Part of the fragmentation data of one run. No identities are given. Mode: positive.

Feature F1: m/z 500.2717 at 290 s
strong (>30%): 457.2274
medium (5-30%): 120.9420 194.9852 337.2648 338.2674 377.2582 439.2174 458.2318 473.1935 500.2733
weak (<5%): 81.0406 93.0437 95.0583 123.0944 136.9079 145.9753 163.9879 176.9729 337.1941 359.2489 378.2610 440.2217 455.1847 457.1620 459.2336 474.1944 497.3589

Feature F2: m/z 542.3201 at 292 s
strong (>30%): 104.0806 483.2442 484.2482
medium (5-30%): 146.9595 337.2651 542.3189
weak (<5%): 86.0681 105.0847 184.0544 337.1932 338.2682 359.2474 380.3103 439.2153 473.1958 485.2522 502.3246

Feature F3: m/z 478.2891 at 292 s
strong (>30%): 337.2636
medium (5-30%): 109.0759 163.9880 263.2238 306.2676 313.2592 338.2654
weak (<5%): 81.0404 93.0401 95.0597 97.0743 98.9559 107.0604 120.9461 121.0758 123.0950 133.0797 161.1096 172.9986 198.0344 245.2174 307.2683 339.2775 351.1195 369.1824 388.1478 405.1568 433.2313

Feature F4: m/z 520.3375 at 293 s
strong (>30%): 184.0546
medium (5-30%): 104.0809 124.9755 185.0573 520.3370
weak (<5%): 86.0680 105.0840 258.0960 337.2643 502.3261

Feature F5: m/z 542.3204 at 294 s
strong (>30%): 104.0803 380.3109 382.3238 483.2444 484.2498
medium (5-30%): 69.0393 86.0681 120.9465 122.9791 136.0377 146.9603 163.0241 247.0454 337.2641 338.2639 364.3072 381.3146 383.3319 437.1880 439.2233 450.1899 485.2503 521.4010 523.4086 539.4016 540.3677 540.4203 542.3127

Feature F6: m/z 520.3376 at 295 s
strong (>30%): 184.0545
medium (5-30%): 86.0681 104.0806 124.9756 185.0580 520.3360
weak (<5%): 105.0839 186.0575 258.0968 337.2641 339.2758 366.2912 502.3246 503.3318 518.3176

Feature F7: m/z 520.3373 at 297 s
strong (>30%): 184.0541
medium (5-30%): 86.0674 104.0801 185.0581 337.2637 520.3378
weak (<5%): 105.0411 105.0878 124.9765 175.1013 190.0958 258.0979 277.1958 335.2034 338.2642 365.2434 502.3227 503.3255

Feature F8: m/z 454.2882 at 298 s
strong (>30%): 313.2633
medium (5-30%): 282.2675 314.2670
weak (<5%): 71.0556 83.0568 85.0724 95.0584 97.0743 98.9570 109.0756 154.9883 173.0007 216.0474 239.2238 283.2727 315.2697 393.2352

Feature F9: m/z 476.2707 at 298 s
strong (>30%): 313.2632 433.2265
medium (5-30%): 120.9423 194.9857 314.2671 337.2618 339.2798 353.2560 415.2159 434.2318 476.2697
weak (<5%): 83.0574 95.0587 97.0776 145.9761 163.9855 176.9704 184.9645 195.9902 335.2440 340.2835 412.3071 416.2185 428.3079 430.3251 431.3315 435.2310 473.2450

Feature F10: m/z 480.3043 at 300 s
strong (>30%): 124.9127 339.2804 340.2839
medium (5-30%): 95.0559 121.0771 123.0930 135.0928 142.9263 198.9590 265.2384 308.2809 337.2655 461.2009
weak (<5%): 81.0428 83.0554 93.0432 109.0750 111.0904 122.0803 139.0901 163.1269 165.1407 184.0550 216.9671 319.2157 341.2826 369.1849 477.2842

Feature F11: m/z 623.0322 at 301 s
strong (>30%): 477.9853 540.0042 623.0318
medium (5-30%): 331.9436 351.9505 393.9630 413.9708 415.9641 455.9827 475.9892 541.0047 558.0149
weak (<5%): 269.9239 289.9314 353.9464 457.9772

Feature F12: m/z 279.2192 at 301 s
strong (>30%): 81.0409 95.0578 109.0748
medium (5-30%): 67.0235 79.0257 82.0443 83.0567 91.0273 93.0422 96.0608 105.0435 107.0586 119.0610 121.0762 123.0935 131.0616 133.0778 135.0934 137.1109 145.0807 147.0942 149.1113 159.0958 163.1289 173.1109 279.2213
weak (<5%): 123.0576 163.0911

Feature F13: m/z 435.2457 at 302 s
strong (>30%): 337.2637
medium (5-30%): 81.0408 83.0555 95.0583 98.9569 107.0594 109.0747 133.0775 140.0461 147.0946 149.1116 154.9884 161.1113 163.1250 173.0014 245.2105 263.2225 335.1802 338.2677
weak (<5%): 67.0237 93.0413 97.0739 105.0442 123.0930 135.0932 137.1088 317.1682 353.1912

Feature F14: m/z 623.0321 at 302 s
strong (>30%): 540.0045 623.0316
medium (5-30%): 289.9302 331.9451 351.9507 393.9647 413.9693 415.9673 455.9829 457.9770 475.9892 477.9862 541.0057 558.0146

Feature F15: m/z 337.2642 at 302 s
strong (>30%): 317.1681 335.1790
medium (5-30%): 95.0583 123.0935 318.1734
weak (<5%): 81.0428 109.0795 110.9507 128.9601 133.0766 137.0050 138.9850 151.0511 161.1138 203.0424 211.0466 246.2149 277.0994 279.2221 292.1184 297.1317 305.1319 307.1837 315.1517 321.1581 323.1843 325.1973 333.1691

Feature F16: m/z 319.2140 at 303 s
strong (>30%): 317.1685 319.2122
medium (5-30%): 97.9415 110.9504 123.0554 128.9624 133.0080 135.0575 137.0047 142.9790 147.0975 153.0005 164.9858 169.0319 179.1219 189.0269 191.0426 197.0654 231.0829 237.0916 259.0847 263.0788 265.1689 277.1017 291.1177 296.1159 301.2050 303.2105

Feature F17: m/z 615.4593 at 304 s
strong (>30%): 319.2140
medium (5-30%): 301.2022 320.2173
weak (<5%): 302.2060 321.2202

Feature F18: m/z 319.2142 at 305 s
strong (>30%): 123.0561 179.1241 265.1664
medium (5-30%): 135.0581 137.0737 147.0956 180.1283 266.1714
weak (<5%): 83.0572 93.0438 107.0610 109.0375 119.0610 120.0635 121.0789 139.0861 149.0741 149.1108 159.0942 161.0786 189.1469 191.1219 193.1384 247.1543 251.1456 303.2230 317.1644 319.2126

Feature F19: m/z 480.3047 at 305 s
strong (>30%): 339.2807 461.1992
medium (5-30%): 95.0573 109.0759 124.9134 142.9286 216.9697 234.9799 308.2837 337.2622 340.2820 462.2015 463.2772
weak (<5%): 81.0420 84.0150 110.0830 123.9924 135.0933 184.0522 198.9547 214.9724 309.2901 341.1958 342.2038 351.2381 353.2072 463.2191 466.2923

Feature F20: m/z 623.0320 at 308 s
strong (>30%): 540.0045 623.0314
medium (5-30%): 289.9341 331.9454 351.9502 393.9635 413.9698 415.9654 455.9828 475.9883 477.9853 541.0059 558.0134
weak (<5%): 349.9550 353.9478 457.9791 478.9825

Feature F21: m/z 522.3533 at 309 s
strong (>30%): 184.0539
medium (5-30%): 104.0811 124.9738 258.0940 317.1996 339.1797 351.1771 520.3368 522.3491
weak (<5%): 86.0687 97.0404 105.0831 154.9921 166.0391 185.0562 227.1080 318.2083 337.2057 339.2862 351.2396 369.1744 369.2035 445.2620 465.2877 480.2968 504.3409

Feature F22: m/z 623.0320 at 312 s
strong (>30%): 477.9859 540.0043 623.0320
medium (5-30%): 277.2030 329.9508 331.9446 333.1642 333.9394 351.1755 351.9506 369.1879 393.9646 413.9718 415.9680 455.9822 475.9903 541.0071 558.0148
weak (<5%): 289.9310 351.2415 457.9793

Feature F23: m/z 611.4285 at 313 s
strong (>30%): 317.1982
medium (5-30%): 318.2000 319.2167 377.3116
weak (<5%): 200.1107 333.1721 339.1864 349.2269 351.2426 352.2426 369.1888 378.3168

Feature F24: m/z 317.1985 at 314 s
strong (>30%): 317.1983

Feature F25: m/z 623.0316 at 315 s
strong (>30%): 540.0037 623.0313
medium (5-30%): 289.9318 331.9429 351.9497 393.9630 413.9730 415.9653 455.9834 457.9789 475.9899 477.9855 541.0064 558.0145
weak (<5%): 290.9140 329.9471 353.9481 369.1866 478.9864

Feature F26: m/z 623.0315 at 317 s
strong (>30%): 540.0041 623.0314
medium (5-30%): 289.9302 331.9446 351.9520 393.9630 413.9705 415.9658 455.9836 475.9909 477.9847 541.0051 558.0156
weak (<5%): 395.9606

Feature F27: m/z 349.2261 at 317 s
strong (>30%): 349.2263
medium (5-30%): 347.2064 347.2614
weak (<5%): 135.0700 161.0857 204.1429 219.1698 308.2473 329.2501

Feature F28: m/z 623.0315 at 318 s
strong (>30%): 477.9865 540.0049 558.0143 623.0314
medium (5-30%): 331.9435 351.9537 393.9651 413.9698 415.9658 455.9825 457.9806 475.9895 541.0052
weak (<5%): 289.9296 290.9149 353.9461

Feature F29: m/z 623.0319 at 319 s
strong (>30%): 477.9847 540.0037 623.0310
medium (5-30%): 331.9440 393.9642 413.9709 415.9657 455.9837 475.9907 541.0038 558.0164
weak (<5%): 289.9298 291.9254 351.9519 373.9562 457.9782 478.9837

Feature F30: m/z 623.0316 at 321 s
strong (>30%): 477.9843 540.0043 623.0314
medium (5-30%): 331.9437 351.9545 393.9644 413.9716 415.9678 455.9828 457.9787 475.9907 541.0068 558.0149
weak (<5%): 289.9329 353.9508 478.9812 559.0176

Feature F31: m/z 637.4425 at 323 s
strong (>30%): 341.1968
medium (5-30%): 342.2020
weak (<5%): 320.2184 343.2120 353.1881 353.2533 357.1872 359.2065 381.2517

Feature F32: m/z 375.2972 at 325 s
strong (>30%): 209.1156 235.1319 249.1509 250.1564 251.1633 375.2976
medium (5-30%): 155.0658 157.0820 171.0965 179.0647 181.0837 182.0898 195.0983 196.1099 197.1134 207.1002 208.1104 210.1169 211.1311 221.1164 222.1249 223.1308 224.1361 234.1249 236.1353 237.1478 252.1700 261.1562

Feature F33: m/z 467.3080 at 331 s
strong (>30%): 467.3094
medium (5-30%): 369.1875 449.2977 465.2937
weak (<5%): 184.0549 240.1636 325.2049 337.1970 343.2111 351.1760 391.1624 464.2979

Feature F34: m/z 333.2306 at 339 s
strong (>30%): 333.2301
medium (5-30%): 119.0609 189.0289 331.1470 331.2128
weak (<5%): 295.1358

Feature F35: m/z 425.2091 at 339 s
strong (>30%): 365.1848 425.2089
medium (5-30%): 207.0453 281.1235 366.1880
weak (<5%): 72.0482 81.0394 85.0009 95.0557 107.0597 109.0751 118.0617 123.0920 135.0939 159.0934 161.1093 173.0794 173.1134 181.0675 282.1255 309.1193 327.1303 328.1341 349.1560 367.1652 369.1422 383.1947 407.2846

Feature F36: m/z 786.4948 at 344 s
strong (>30%): 334.2295 337.2620 352.2386 437.1901 768.4822 769.4818
medium (5-30%): 80.9201 111.0564 176.0133 184.0565 316.2184 317.1938 331.2150 335.2367 339.2728 353.2460 377.2580 393.2251 432.2052 433.2242 438.1935 451.2202 479.2764 506.2501 507.2499 750.4766 770.4991 783.5039

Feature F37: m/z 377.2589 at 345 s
strong (>30%): 377.2576
medium (5-30%): 130.9796 169.0813 235.1306 319.1855 337.1962 339.1951 375.2978
weak (<5%): 64.9226 236.1387 249.1501 330.2713 338.2065

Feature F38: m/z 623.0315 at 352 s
strong (>30%): 477.9865 540.0042 558.0157 623.0320
medium (5-30%): 289.9322 331.9442 351.9518 393.9641 413.9699 415.9675 455.9819 457.9805 475.9904 541.0067
weak (<5%): 395.9611

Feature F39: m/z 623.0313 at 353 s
strong (>30%): 477.9856 540.0038 623.0326
medium (5-30%): 331.9438 351.9522 393.9642 413.9710 415.9673 455.9815 475.9887 541.0060 558.0146
weak (<5%): 289.9300 353.9465 457.9803

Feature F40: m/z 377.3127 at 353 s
strong (>30%): 157.0807 159.0957 377.3116
medium (5-30%): 142.0547 149.1110 158.0843 160.0994 171.0977 197.1144 251.1645
weak (<5%): 93.0419 107.0590 108.0641 121.0790 135.0961 141.0467 147.0953 155.0622 173.1105 183.0971 185.1143 195.0999 209.1128 211.1290 237.1526 252.1726 253.1769 375.2904

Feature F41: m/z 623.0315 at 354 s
strong (>30%): 540.0040 623.0314
medium (5-30%): 331.9437 351.9511 393.9644 413.9714 415.9657 455.9831 457.9777 475.9890 477.9846 541.0083 558.0151
weak (<5%): 289.9315 291.9269 329.9459 391.9671 478.9826

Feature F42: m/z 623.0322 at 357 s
strong (>30%): 477.9853 540.0036 623.0309
medium (5-30%): 331.9442 351.9494 393.9627 413.9707 415.9676 455.9821 475.9909 541.0081 558.0160
weak (<5%): 289.9305 329.9478 395.9594 457.9775 478.9820

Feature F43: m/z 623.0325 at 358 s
strong (>30%): 540.0036 623.0316
medium (5-30%): 290.9158 331.9440 393.9626 413.9725 415.9650 455.9822 475.9911 477.9860 541.0070 558.0162
weak (<5%): 289.9312 457.9802 478.9780

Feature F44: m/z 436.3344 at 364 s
strong (>30%): 436.3353
medium (5-30%): 184.9578 280.1773 337.2624
weak (<5%): 154.9918

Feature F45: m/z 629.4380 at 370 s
strong (>30%): 629.4374
medium (5-30%): 319.2128 335.2147 627.4197
weak (<5%): 93.0407 123.0930 213.1451 277.1963 317.1986 532.4059 611.4301

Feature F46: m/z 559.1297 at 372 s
strong (>30%): 559.1310
weak (<5%): 269.0675 346.9803

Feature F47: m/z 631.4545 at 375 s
strong (>30%): 629.4390 631.4522
medium (5-30%): 176.0448 263.1142 307.2101 317.2053 335.2073 353.2221 463.2697 585.4471 613.4639 614.4394 628.4070 628.9068

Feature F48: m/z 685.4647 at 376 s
strong (>30%): 685.4660
medium (5-30%): 162.0376 317.1952 339.1847 622.0227 651.4298 683.4328 683.4962
weak (<5%): 463.2720

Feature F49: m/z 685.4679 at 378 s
strong (>30%): 685.4662
medium (5-30%): 249.1326 622.0286 683.4402
weak (<5%): 145.0776 162.0273 218.0656 274.9392 317.1997 357.1928 374.2309 391.2398

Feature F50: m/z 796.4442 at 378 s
strong (>30%): 362.1880 698.4659
medium (5-30%): 184.0522 306.1949 316.1789 334.1906 344.1740 363.1906 380.1919 436.2216 437.1829 699.4725 700.4805 793.4484
weak (<5%): 255.1555 783.5010

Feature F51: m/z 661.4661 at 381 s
strong (>30%): 661.4661
medium (5-30%): 277.2067 495.2578 629.4254 658.4741
weak (<5%): 192.9891

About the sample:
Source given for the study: Several mushrooms species
MS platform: impact HD
Extract: methanol
Setting: wild collected, mushroom festival, rural
Material: mushroom fruiting body tissue
Data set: Mount Pisgah Mushrooms 2019 Samples
